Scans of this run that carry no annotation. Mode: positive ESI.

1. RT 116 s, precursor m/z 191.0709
#mz,norm. int.
189.0250,23
174.9724,17
171.9700,25
169.0638,42
167.0196,27
163.0886,5
163.0307,21
162.0036,100
161.0113,7
160.0494,21
146.9895,19
145.0496,25
138.0391,32
125.9859,36

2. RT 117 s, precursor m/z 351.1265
#mz,norm. int.
349.1798,65
349.1382,49
346.8064,48
331.2050,22
316.1854,21
307.3641,6
307.1075,100
302.8860,24
300.9073,36
290.1060,19
284.9079,22
270.0862,29
263.0804,36
261.1264,5
237.0652,43
237.0409,19
234.9432,29
230.1555,21
214.1057,36
197.0042,35
181.0384,35
166.0824,33
147.0536,34
102.0656,30

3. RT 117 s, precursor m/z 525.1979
#mz,norm. int.
522.9060,23
515.7986,60
508.9987,24
508.1635,34
505.7182,100
498.9407,38
489.8600,43
489.0434,24
483.7131,68
482.1985,39
471.1950,64
465.9304,22
464.7857,62
460.9323,24
435.0889,33
430.3682,14
412.1198,11
409.6705,55
400.1404,48
392.8307,70
381.1520,28
376.9048,17
318.9427,47
308.1663,60
306.3211,62
306.0786,32
299.9359,60
297.1723,31
183.1103,55

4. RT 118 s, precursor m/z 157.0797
#mz,norm. int.
157.0830,100
142.9885,6
138.9917,3
125.0582,3
124.9728,7
117.1362,5
113.0354,7
111.9662,5
102.0897,3
100.8630,1
95.0823,6

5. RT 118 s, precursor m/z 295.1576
#mz,norm. int.
281.1080,19
278.2403,7
250.1635,10
249.1602,100
249.1328,9
248.9442,8
246.1317,23
235.1426,13
234.1550,15
166.0464,11
155.0748,11
120.0756,12

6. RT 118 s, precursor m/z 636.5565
#mz,norm. int.
625.2784,24
619.3071,6
611.1201,10
545.3781,19
536.2502,11
521.1111,13
519.4572,15
491.1946,3
487.8517,10
461.0157,9
456.7021,16
446.8604,10
444.8761,20
443.0184,14
400.4699,22
364.9150,11
356.8060,5
352.1398,9
351.1056,13
321.9257,9
283.1582,19
274.1309,7
259.0998,12
236.0709,9
190.0419,8
176.0678,100
170.9604,18

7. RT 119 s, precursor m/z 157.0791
#mz,norm. int.
157.0820,100
148.0165,5
126.0397,5
125.0008,7
123.0798,5
120.9780,6
106.9924,9
102.9642,5
95.0850,27

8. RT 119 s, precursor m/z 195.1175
#mz,norm. int.
195.1206,100
177.1040,13
176.9775,40
176.0688,52
166.9852,14
158.9708,11
133.0830,20
89.0573,17

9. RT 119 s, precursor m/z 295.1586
#mz,norm. int.
273.0088,17
267.1520,18
264.0738,17
257.8226,6
256.1229,5
256.0812,6
255.0035,11
254.9583,11
252.0318,5
250.1649,33
249.1576,100
249.0491,11
176.0654,21
145.0879,14
110.0685,14

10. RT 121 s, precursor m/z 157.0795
#mz,norm. int.
157.0819,100
133.9790,9
124.9686,3
123.0820,3
95.0858,23

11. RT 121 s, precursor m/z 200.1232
#mz,norm. int.
200.1270,73
155.1258,8
154.1506,4
154.1214,100
112.1137,9
95.0839,8

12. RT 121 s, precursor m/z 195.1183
#mz,norm. int.
195.1208,100
185.0246,15
176.9806,59
176.1733,2
176.0686,46
159.9742,17
158.9596,10
154.0610,9
151.0987,4
133.0830,26
95.0867,11
89.0650,14

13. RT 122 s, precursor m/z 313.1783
#mz,norm. int.
311.1562,5
283.1721,4
269.1604,18
252.1464,4
251.1472,31
226.1443,3
225.1301,14
220.8763,3
213.0860,5
207.1232,31
195.1302,3
189.2030,3
189.1102,32
178.1104,4
177.1087,13
164.0921,4
163.0984,8
151.1468,3
151.0953,35
145.0843,100
134.0893,5
133.1127,5
133.0848,99
119.0686,3
110.0682,3
101.0589,30
90.0622,4
89.0596,49
75.0454,4

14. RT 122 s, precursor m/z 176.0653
#mz,norm. int.
176.0690,100
173.0186,1
171.0365,1
163.0269,1
158.9743,1
158.0074,1
156.9622,1
156.1199,1
154.1083,1
154.0557,17
153.8604,1
153.0506,1
152.9960,1
150.0127,1
145.0498,1
145.0258,1
141.0495,4
139.9649,1
139.0492,1
138.9607,1
134.0103,1
132.0429,7
132.0113,1
83.0493,1

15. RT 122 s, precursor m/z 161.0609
#mz,norm. int.
161.0634,100
148.0566,6
145.0187,4
143.9944,2
143.0042,1
141.9592,1
140.0514,2
139.0499,36
137.0144,1
135.0485,4
130.9656,1
126.0441,12
117.0353,3
104.0306,1
100.9911,3

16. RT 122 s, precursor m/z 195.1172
#mz,norm. int.
195.1210,100
184.9566,13
178.9781,12
177.9789,11
177.2090,12
177.1183,15
176.9799,48
176.0757,15
158.9664,14
151.0935,18
135.0415,20
133.0834,65
128.0275,21
89.0569,20
87.0437,12

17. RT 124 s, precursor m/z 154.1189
#mz,norm. int.
154.1224,100
147.0485,16
112.1100,47
95.0864,41

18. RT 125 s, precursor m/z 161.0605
#mz,norm. int.
161.0634,100
148.0557,10
145.0141,5
140.0527,1
139.0507,27
137.0154,1
135.0503,2
126.0429,8
125.9829,1
118.9986,2
117.0379,2
113.0385,2
104.0295,1
100.9883,2

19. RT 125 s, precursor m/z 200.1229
#mz,norm. int.
200.1268,67
155.1262,6
154.1217,100
112.1115,15
95.0854,14

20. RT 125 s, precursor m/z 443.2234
#mz,norm. int.
302.1482,36
161.0639,100

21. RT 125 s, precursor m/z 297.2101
#mz,norm. int.
283.2324,4
283.1751,100
281.1943,28
280.1900,91
262.1756,7
260.9651,4
249.1576,4
239.1484,6
235.1805,9
234.1841,42
231.1416,4
193.0757,5
162.0638,5
161.0927,5
161.0654,11
154.0813,5
152.1059,4
133.0852,25
116.0755,4
95.0841,10

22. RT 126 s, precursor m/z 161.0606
#mz,norm. int.
161.0637,100
148.0578,2
145.0167,3
140.0532,1
139.0506,20
135.0500,1
130.0460,1
126.0437,6
125.9829,1
117.0385,2
113.0387,1
100.9902,1
95.0263,2

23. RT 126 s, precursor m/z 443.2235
#mz,norm. int.
303.1502,3
302.1475,40
161.0636,100

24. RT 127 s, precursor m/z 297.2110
#mz,norm. int.
283.1747,100
281.1942,8
280.2327,4
280.1909,53
234.1853,14
177.1102,11
161.0663,7
139.0579,3
133.0859,11
123.0800,5
89.0594,13

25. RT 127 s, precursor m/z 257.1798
#mz,norm. int.
253.0480,13
240.0973,12
239.1562,21
224.0915,17
161.0659,14
158.1162,100
157.0098,3
140.1023,18
133.0839,11
124.0758,9
95.0867,16

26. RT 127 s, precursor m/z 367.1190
#mz,norm. int.
322.1242,11
321.1210,100
277.0928,18
251.0776,5
233.0674,13
207.0534,5
189.0431,7

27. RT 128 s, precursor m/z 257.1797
#mz,norm. int.
239.1855,9
239.1740,8
239.1306,9
234.9337,5
213.0509,9
211.1764,12
197.1203,14
196.0051,15
184.9659,9
171.0618,9
161.0619,13
159.1148,19
158.1164,100
154.1241,13
153.0822,13
133.0872,17
123.0782,9
113.0856,17
112.1096,14
103.0776,10
96.0878,9
84.9549,14

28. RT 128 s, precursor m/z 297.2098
#mz,norm. int.
283.1746,50
281.1923,13
280.1890,100
263.1881,4
262.1845,6
239.1405,3
235.1905,7
234.1844,27
177.1086,7
133.0861,7
113.1161,3
112.1121,4
95.0848,8
89.0567,3

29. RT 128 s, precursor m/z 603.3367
#mz,norm. int.
603.3431,5
322.1821,15
321.1786,100
321.1230,11
283.1799,5
136.0749,12

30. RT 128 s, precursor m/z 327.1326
#mz,norm. int.
327.1363,40
309.1356,4
309.1038,3
308.1354,32
307.1318,100
292.1237,3
283.1768,15
263.1066,8
249.1235,5
229.1182,3
219.0769,5
209.0883,3
195.0570,10
194.0644,10
193.0624,31
175.0491,5
169.0427,6
133.0885,5
131.0291,3
109.1002,3
89.0672,3

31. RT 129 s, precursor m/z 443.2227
#mz,norm. int.
441.3210,5
441.2714,10
441.1968,5
440.4075,4
440.2752,8
432.1584,7
417.8154,6
412.3673,5
400.1965,6
396.1589,19
395.1576,46
353.0808,5
351.1339,8
344.0096,6
334.1254,4
321.1174,5
311.1433,5
307.1110,12
303.1375,4
302.1462,91
301.1808,5
284.1784,11
283.1764,27
278.0983,4
271.0134,4
265.0266,9
256.1520,5
250.1129,7
248.1073,4
235.1061,6
162.0636,7
161.0640,100
159.1194,9
158.1161,31
100.0759,6
89.0599,6

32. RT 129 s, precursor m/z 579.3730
#mz,norm. int.
321.1212,5
297.2156,84
295.1659,8
284.1823,4
283.1714,55
282.1951,3
281.1910,14
280.1894,100
235.1852,8
234.1841,14

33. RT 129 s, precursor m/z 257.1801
#mz,norm. int.
243.2467,6
241.1622,24
240.1235,47
239.1476,100
235.0308,13
234.9542,22
226.1781,21
194.1138,10
188.0049,20
159.1210,31
158.1168,49
156.1367,17
123.0778,40

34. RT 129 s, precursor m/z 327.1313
#mz,norm. int.
325.2487,4
325.1725,36
324.8810,17
316.9748,12
309.2227,15
308.9140,24
307.8991,19
307.1296,100
290.8821,15
283.1709,24
280.1583,23
279.1585,20
265.1300,22
261.1362,22
242.9390,17
242.9108,16
227.0292,15
213.0836,22
207.1195,12
202.1028,21
198.1420,6
167.1475,18
143.1174,28
143.0816,13
121.0853,18
101.0574,15

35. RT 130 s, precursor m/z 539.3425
#mz,norm. int.
537.7787,32
531.9791,29
525.2365,12
523.9141,18
516.5065,17
507.5025,33
507.4644,31
503.2026,19
464.3547,25
459.9350,17
454.0186,27
450.9369,28
447.1460,39
446.8649,25
426.1685,30
425.1799,100
414.2015,41
410.8327,12
395.1591,14
394.4619,31
381.1396,26
375.3591,24
369.8828,27
364.8072,19
357.8532,20
350.3133,13
347.1232,23
321.1203,28
261.1159,16
222.1013,15
213.0426,16
211.1800,19
186.0831,30
185.1559,16
175.0247,18
163.0694,23

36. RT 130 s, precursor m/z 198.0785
#mz,norm. int.
198.0821,100
189.0429,2
178.0671,1
177.0209,1
176.0692,26
175.0267,1
174.9815,1
173.0129,1
167.0617,2
162.9366,1
161.9581,1
157.0191,1
156.0479,1
155.0529,2
154.0546,15
145.0514,4
145.0133,2
137.9843,1
132.0459,1
104.0327,1

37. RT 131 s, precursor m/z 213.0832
#mz,norm. int.
202.0583,9
195.1210,17
183.0705,13
182.9337,9
182.0696,13
176.9913,6
170.9865,8
167.0661,8
160.0558,100
154.0556,28
149.0114,7
147.0370,8
145.0525,11
139.0448,10
138.0431,12
132.0428,13

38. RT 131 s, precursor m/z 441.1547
#mz,norm. int.
397.1656,4
396.1615,19
395.1574,100
351.1323,11
307.1069,14
263.0793,11
245.0634,3
237.0649,6
219.0526,7

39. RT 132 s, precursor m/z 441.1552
#mz,norm. int.
397.1579,6
396.1622,17
395.1571,100
351.1297,11
307.1047,8
263.0791,10
219.0528,3

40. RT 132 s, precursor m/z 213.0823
#mz,norm. int.
200.9411,37
196.1261,55
195.1291,43
188.9779,40
160.0569,100
155.0322,41
154.0553,44
151.0901,24
138.0384,28
132.9762,28
123.0382,35

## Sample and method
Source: Homo sapiens
Mass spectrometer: maXis
Clinical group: healthy
Material: facial skin swab
Method: C18 reverse phase, ESI positive, maXis
Extract: ethanol-water 1:1
Data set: Shiseido skin samples
Repository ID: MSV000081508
